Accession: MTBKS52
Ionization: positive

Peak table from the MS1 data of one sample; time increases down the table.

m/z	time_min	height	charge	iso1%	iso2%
261.226	11.75	3.9e1	-	-	-
597.312	11.75	3.1e1	-	-	-
130.970	11.75	2.2e1	-	-	-
102.032	11.75	7.1e0	-	-	-
471.256	11.75	2.2e1	-	-	-
243.893	11.75	1.4e1	-	-	-
112.517	11.75	1.2e1	-	-	-
128.957	11.76	3.2e1	-	-	-
354.276	11.76	2.6e1	-	-	-
262.233	11.77	7.1e0	-	-	-
140.963	11.78	1.1e1	-	-	-
586.460	11.78	9.1e0	-	-	-
169.986	11.80	1.3e1	-	-	-
660.480	11.80	8.1e0	-	-	-
433.235	11.81	3.4e1	-	-	-
115.970	11.81	2.4e1	-	-	-
111.985	11.81	1.3e1	-	-	-
455.210	11.81	7.1e0	-	-	-
433.247	11.81	3.7e1	-	-	-
139.992	11.82	4.7e1	-	-	-
338.281	11.82	2.0e1	-	-	-
616.466	11.82	1.6e1	-	-	-
490.285	11.82	1.2e1	-	-	-
130.009	11.82	7.1e0	-	-	-
140.998	11.83	2.0e1	-	-	-
101.069	11.83	7.4e0	-	-	-
125.967	11.84	1.1e1	-	-	-
110.020	11.85	4.2e1	-	-	-
561.193	11.85	9.1e0	-	-	-
171.992	11.85	7.1e0	-	-	-
100.508	11.86	3.8e1	-	-	-
572.451	11.87	3.5e1	-	-	-
533.378	11.87	2.7e1	-	-	-
241.888	11.87	2.3e1	-	-	-
393.332	11.87	1.1e1	-	-	-
555.426	11.87	1.0e1	-	-	-
598.310	11.87	8.8e0	-	-	-
117.956	11.88	1.0e1	-	-	-
101.506	11.88	9.1e0	-	-	-
111.983	11.89	1.4e1	-	-	-
138.966	11.89	9.5e0	-	-	-
520.340	11.90	1.8e1	-	-	-
169.977	11.90	1.2e1	-	-	-
416.315	11.90	1.0e1	-	-	-
124.960	11.90	8.1e0	-	-	-
498.406	11.91	4.2e1	-	-	-
467.364	11.91	3.2e1	-	-	-
143.961	11.91	2.7e1	-	-	-
542.429	11.91	2.4e1	-	-	-
158.002	11.91	1.1e1	-	-	-
460.335	11.91	9.1e0	-	-	-
178.994	11.91	6.1e0	-	-	-
291.259	11.91	5.0e1	-	-	-
109.023	11.91	7.1e0	-	-	-
433.237	11.92	4.5e1	-	-	-
159.964	11.93	8.6e0	-	-	-
489.343	11.94	4.6e1	-	-	-
434.232	11.94	1.3e1	-	-	-
114.014	11.94	6.6e0	-	-	-
151.092	11.95	7.1e0	-	-	-
528.423	11.96	4.4e1	-	-	-
184.990	11.96	4.0e1	-	-	-
371.289	11.96	2.3e1	-	-	-
381.332	11.96	1.8e1	-	-	-
438.382	11.96	8.1e0	-	-	-
597.315	11.97	3.5e1	-	-	-
411.356	11.97	2.6e1	-	-	-
115.970	11.97	2.6e1	-	-	-
261.227	11.97	1.6e1	-	-	-
650.214	11.97	1.3e1	-	-	-
507.276	11.99	2.6e1	-	-	-
403.294	11.99	1.1e1	-	-	-
402.299	12.00	3.3e1	-	-	-
468.403	12.00	2.9e1	-	-	-
441.368	12.01	2.8e1	-	-	-
533.367	12.01	2.1e1	-	-	-
140.996	12.01	1.8e1	-	-	-
394.341	12.01	1.6e1	-	-	-
397.346	12.01	1.5e1	-	-	-
142.995	12.02	1.0e1	-	-	-
111.522	12.02	3.3e1	-	-	-
112.966	12.02	1.6e1	-	-	-
529.248	12.02	8.1e0	-	-	-
277.189	12.04	3.6e1	-	-	-
381.343	12.04	1.7e1	-	-	-
101.511	12.04	9.1e0	-	-	-
269.203	12.04	7.1e0	-	-	-
579.293	12.05	4.6e1	-	-	-
489.151	12.05	1.1e1	-	-	-
101.011	12.05	9.1e0	-	-	-
469.392	12.07	1.0e1	-	-	-
597.305	12.08	2.5e1	-	-	-
154.989	12.08	2.2e1	-	-	-
130.965	12.08	1.7e1	-	-	-
125.971	12.08	9.1e0	-	-	-
547.380	12.08	8.1e0	-	-	-
415.311	12.08	4.6e1	-	-	-
241.891	12.08	3.1e1	-	-	-
402.289	12.08	3.1e1	-	-	-
542.445	12.08	1.8e1	-	-	-
